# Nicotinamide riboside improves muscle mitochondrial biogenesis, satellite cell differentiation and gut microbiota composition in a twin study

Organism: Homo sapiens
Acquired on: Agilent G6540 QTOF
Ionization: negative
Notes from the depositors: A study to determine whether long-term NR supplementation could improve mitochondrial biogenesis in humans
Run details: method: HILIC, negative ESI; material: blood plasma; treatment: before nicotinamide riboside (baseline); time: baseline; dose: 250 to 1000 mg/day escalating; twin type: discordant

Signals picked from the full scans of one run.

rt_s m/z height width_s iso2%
5 816.999 1.1e3 10 -
6 444.993 1.4e3 4 -
7 567.002 1.3e3 4 -
7 354.991 1.3e3 5 -
7 651.002 1.2e3 10 -
7 280.993 1.1e3 4 -
7 862.998 9.4e2 8 -
8 528.999 1.2e3 15 -
9 362.991 1.3e3 4 -
9 562.994 1.1e3 7 -
9 913.006 9.7e2 12 -
9 929.002 9.5e2 20 -
10 721.006 1.0e3 7 -
10 548.995 1.3e3 7 -
10 717.006 9.9e2 5 -
10 537.000 9.9e2 6 -
11 455.002 1.4e3 6 -
12 540.989 1.3e3 4 -
12 494.990 1.5e3 9 -
12 378.992 1.4e3 9 -
14 320.991 1.0e3 6 -
14 796.999 9.7e2 4 -
14 989.014 9.5e2 12 -
14 720.998 9.1e2 5 -
15 394.984 1.4e3 10 -
15 493.000 1.2e3 7 -
15 828.995 1.0e3 4 -
15 641.001 1.2e3 7 -
15 729.002 1.1e3 13 -
15 280.990 1.1e3 4 -
15 266.994 9.7e2 4 -
15 908.998 9.3e2 4 -
16 366.995 1.4e3 6 -
16 226.995 1.4e3 10 -
16 593.001 1.3e3 6 -
16 735.002 1.1e3 12 -
16 246.982 1.0e3 9 -
16 943.005 9.5e2 9 -
17 803.007 1.2e3 16 -
17 700.999 9.7e2 9 -
